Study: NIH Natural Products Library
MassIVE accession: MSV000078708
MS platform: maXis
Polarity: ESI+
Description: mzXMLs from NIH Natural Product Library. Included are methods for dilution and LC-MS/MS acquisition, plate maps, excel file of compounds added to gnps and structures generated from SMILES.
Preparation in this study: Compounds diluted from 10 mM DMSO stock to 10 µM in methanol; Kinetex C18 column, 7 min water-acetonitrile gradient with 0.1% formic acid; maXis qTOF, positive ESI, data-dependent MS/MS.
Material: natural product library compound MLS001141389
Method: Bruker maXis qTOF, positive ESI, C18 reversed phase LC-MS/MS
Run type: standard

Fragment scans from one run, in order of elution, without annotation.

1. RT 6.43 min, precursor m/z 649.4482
strong (>30%): 649.448
medium (5-30%): 412.182 450.702
weak (<5%): 622.077 538.406 542.186 496.190 647.049 239.213 379.214

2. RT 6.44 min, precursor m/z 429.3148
strong (>30%): 429.319
medium (5-30%): 311.297 371.656 301.935 282.973 369.143 277.118 359.117 131.030 313.301

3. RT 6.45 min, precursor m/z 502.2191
strong (>30%): 363.117 461.184 293.174 362.819 281.128 371.154 383.166 485.344 217.052 291.242

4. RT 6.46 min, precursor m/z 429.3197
strong (>30%): 429.318
medium (5-30%): 311.296 171.114 333.139 309.844 191.019 371.167 350.167 371.245
weak (<5%): 373.154

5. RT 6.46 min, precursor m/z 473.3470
strong (>30%): 473.344 133.077 448.301 115.966 405.787 107.071 240.236 117.070 142.938 341.256

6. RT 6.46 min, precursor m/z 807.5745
strong (>30%): 537.395 538.400
medium (5-30%): 539.395 540.396
weak (<5%): 467.150 465.684 458.706 434.432 174.082 339.164

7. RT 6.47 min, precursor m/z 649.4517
strong (>30%): 649.452
medium (5-30%): 444.860 530.836 339.149 358.145 153.077 398.340 293.177 324.259 345.175

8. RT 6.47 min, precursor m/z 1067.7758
strong (>30%): 553.374 554.371 538.394 313.178
medium (5-30%): 530.946 552.780 533.003 589.224 536.081 537.400

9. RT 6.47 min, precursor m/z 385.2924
strong (>30%): 385.293
medium (5-30%): 119.056 297.772 135.110 247.130 217.102 197.152 266.990 363.221 149.162

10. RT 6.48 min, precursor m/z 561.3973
strong (>30%): 561.399
medium (5-30%): 293.170 180.880
weak (<5%): 223.813 385.163 371.157 372.151 364.268 154.927 559.390

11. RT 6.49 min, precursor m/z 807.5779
strong (>30%): 537.393 538.397
medium (5-30%): 539.400 463.196 402.274 490.972 534.308 296.184 291.204 377.924

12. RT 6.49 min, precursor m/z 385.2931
strong (>30%): 385.298
medium (5-30%): 216.985 339.163 101.068 298.036 343.248 133.089 324.327

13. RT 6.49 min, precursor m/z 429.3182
strong (>30%): 429.315 325.331 179.096 201.035 371.161 333.197 311.286 95.094 416.111 158.958

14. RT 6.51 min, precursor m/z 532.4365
strong (>30%): 421.361 144.020 143.010 369.174 249.114 134.999 140.915 299.175 272.101 347.116

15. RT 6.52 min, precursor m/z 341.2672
strong (>30%): 216.989 103.965 143.994 114.948 341.264 114.058 200.962 126.948 105.068
medium (5-30%): 140.042

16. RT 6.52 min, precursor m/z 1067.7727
strong (>30%): 553.383 313.185
medium (5-30%): 554.363 537.398 217.087 861.334 520.246 415.052 556.372 588.070

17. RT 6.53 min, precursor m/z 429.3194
strong (>30%): 429.319
medium (5-30%): 312.304 311.295 337.992 352.174 371.177 427.767 272.827 345.331 375.214

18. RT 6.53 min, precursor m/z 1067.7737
strong (>30%): 553.372 541.982 555.370
medium (5-30%): 133.983 232.158 538.404 395.822 708.220 192.952 295.195

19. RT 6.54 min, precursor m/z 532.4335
strong (>30%): 177.020 143.017 489.303 115.023 177.049 394.207 488.286 526.434 473.859 104.995

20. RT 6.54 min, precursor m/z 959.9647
strong (>30%): 537.393 538.386 327.140 226.944 217.974 398.196 198.950 908.973 178.979 211.097

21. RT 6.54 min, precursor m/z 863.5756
strong (>30%): 537.395 349.176 350.185
medium (5-30%): 538.396 795.540 371.165 129.989 263.283 521.146 539.383

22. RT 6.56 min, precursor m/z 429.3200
strong (>30%): 429.320
medium (5-30%): 311.296 241.995 312.307 290.824 352.099 362.774 140.037 109.911 271.333

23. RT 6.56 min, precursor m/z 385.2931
strong (>30%): 385.295
medium (5-30%): 137.133 366.357 326.384 127.009 166.070 233.063 236.993 153.030 216.926

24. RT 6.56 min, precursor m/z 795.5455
strong (>30%): 795.541
medium (5-30%): 537.428 537.395 539.386 708.119 598.776 708.400 216.144 143.987 292.905

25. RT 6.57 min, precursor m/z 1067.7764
strong (>30%): 553.382 226.947 313.033 313.176 467.198 554.374 314.185
medium (5-30%): 322.863 158.959 410.903

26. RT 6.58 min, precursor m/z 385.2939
strong (>30%): 385.291
medium (5-30%): 95.086 185.191 109.072 208.038 108.877 300.940 340.173 124.149 309.210

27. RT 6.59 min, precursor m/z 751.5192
strong (>30%): 751.513
medium (5-30%): 128.956 537.221 254.122 479.086 538.384 745.928 237.076 267.173 371.162

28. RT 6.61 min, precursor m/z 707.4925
strong (>30%): 707.495
medium (5-30%): 186.094 220.943
weak (<5%): 532.866 538.375 524.724 529.238 537.393 595.814 202.087

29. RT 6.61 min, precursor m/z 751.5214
strong (>30%): 751.519 329.752 537.398
medium (5-30%): 538.393 220.935 484.328 371.173 648.940 326.910 257.040

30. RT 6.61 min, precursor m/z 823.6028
strong (>30%): 537.394 538.402 539.396
medium (5-30%): 128.950 313.214 397.146 447.699 556.057 147.113 158.963

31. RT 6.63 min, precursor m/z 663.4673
strong (>30%): 663.464
weak (<5%): 580.776 499.187 128.949 291.734 371.166 203.115 240.974 377.248 215.793

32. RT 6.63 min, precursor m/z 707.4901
strong (>30%): 707.482
medium (5-30%): 537.396 156.950 595.308 538.397 395.208 661.348 333.226 370.123 414.898

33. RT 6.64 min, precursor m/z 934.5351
strong (>30%): 420.135 537.403 538.409 421.136
medium (5-30%): 539.404 421.259 100.016 422.239 349.177 538.372

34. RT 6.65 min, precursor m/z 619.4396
strong (>30%): 619.442
medium (5-30%): 577.330 240.958
weak (<5%): 437.220 593.309 103.939 438.236 318.259 413.206 231.004

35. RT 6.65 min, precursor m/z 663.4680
strong (>30%): 663.467
medium (5-30%): 581.717 640.691 140.045 152.907 371.173 630.660 603.392 133.068 365.253

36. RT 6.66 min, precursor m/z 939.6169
strong (>30%): 425.215 537.393 426.217
medium (5-30%): 538.401 365.195
weak (<5%): 366.206 383.209 539.394 281.134 427.222

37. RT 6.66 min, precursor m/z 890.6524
strong (>30%): 376.245 537.386 243.949
medium (5-30%): 378.181 538.420 220.931 372.309 264.117 425.214 378.297

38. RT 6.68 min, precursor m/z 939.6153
strong (>30%): 425.217 537.396
medium (5-30%): 538.391 365.199 426.216 427.226 367.193 357.144 366.198
weak (<5%): 539.391

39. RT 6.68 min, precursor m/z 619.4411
strong (>30%): 619.439
medium (5-30%): 240.960 577.343 309.185 483.115 255.233 263.131 374.127 155.170 216.139

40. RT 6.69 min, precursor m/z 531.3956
strong (>30%): 349.178 346.794 133.036 201.253 308.032 140.144 508.071 106.005 339.670 490.320

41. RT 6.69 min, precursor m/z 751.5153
strong (>30%): 751.516
medium (5-30%): 422.911 741.553 749.378 538.388 592.388 413.193 537.404 156.992 200.858

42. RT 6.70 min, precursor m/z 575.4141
strong (>30%): 575.413
medium (5-30%): 240.960 568.349
weak (<5%): 385.156 567.709 573.862 352.218 246.136 464.234 135.029

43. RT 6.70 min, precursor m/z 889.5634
strong (>30%): 537.396 538.391
medium (5-30%): 539.382 375.193 553.385 622.127 203.149 304.166 176.911 141.071

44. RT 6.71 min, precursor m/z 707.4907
strong (>30%): 707.491
medium (5-30%): 537.396 195.921 144.884 133.983 491.528 283.261 545.797 218.933 325.892

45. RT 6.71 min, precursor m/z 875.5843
strong (>30%): 362.182 537.398 361.178 538.401 189.128 539.388
medium (5-30%): 158.965 234.999 310.966 347.984

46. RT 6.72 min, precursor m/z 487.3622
strong (>30%): 487.365
medium (5-30%): 305.157 237.959 372.198 473.500
weak (<5%): 456.684 200.920 306.156 218.939 357.735

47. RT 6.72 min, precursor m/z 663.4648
strong (>30%): 663.460
medium (5-30%): 438.328 181.095 329.134 362.941 486.327 349.200 158.956 538.384 231.005

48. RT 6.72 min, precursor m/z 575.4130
strong (>30%): 575.407
medium (5-30%): 242.954 186.942 240.961 326.025 406.321 177.078 342.862 241.027 199.004

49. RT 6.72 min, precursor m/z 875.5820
strong (>30%): 537.400 361.178 538.399 362.176
medium (5-30%): 335.177 189.129 254.970 270.967 539.394 539.609

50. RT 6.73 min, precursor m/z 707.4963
strong (>30%): 707.501 537.386 358.160
medium (5-30%): 414.785 553.385 191.071 150.952 691.405 537.420 594.193

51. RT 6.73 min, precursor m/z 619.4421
strong (>30%): 619.444 240.963
medium (5-30%): 579.338 409.148 537.400 577.335 170.935 617.025 222.957 463.330

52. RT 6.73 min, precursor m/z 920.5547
strong (>30%): 537.395 789.989 538.400
medium (5-30%): 539.397 677.978 769.971 374.775 565.961 465.363 543.968

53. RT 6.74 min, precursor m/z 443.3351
strong (>30%): 443.335
weak (<5%): 332.025 262.912 294.221 367.044 143.017 236.004 316.221 247.018 291.724

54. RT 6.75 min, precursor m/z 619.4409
strong (>30%): 619.443
medium (5-30%): 577.328 240.956 242.958 168.939 537.415 409.140 207.092 169.043 181.004

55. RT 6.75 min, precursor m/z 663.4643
strong (>30%): 663.459
medium (5-30%): 414.141 460.832 277.231 495.256 556.719 350.134 180.097 601.185 268.962

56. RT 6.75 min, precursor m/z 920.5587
strong (>30%): 537.394 789.980 790.017 678.976 538.382 107.967 454.940 241.927 288.920 616.635

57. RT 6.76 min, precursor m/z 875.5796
strong (>30%): 537.388 538.391 539.395 362.181 158.974
medium (5-30%): 459.282 253.713 366.152 156.988 453.174

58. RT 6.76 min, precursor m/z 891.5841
strong (>30%): 537.391
medium (5-30%): 375.253 226.942 149.041 538.387 236.932 374.321 377.312 553.404 174.093

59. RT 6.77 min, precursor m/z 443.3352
strong (>30%): 443.333
medium (5-30%): 110.877 220.065 269.068 135.944
weak (<5%): 214.057 287.087 138.839 184.893 247.143

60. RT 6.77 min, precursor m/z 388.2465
strong (>30%): 388.245 276.126 176.106 125.062 297.353 354.411 120.077 361.255 134.122 167.108
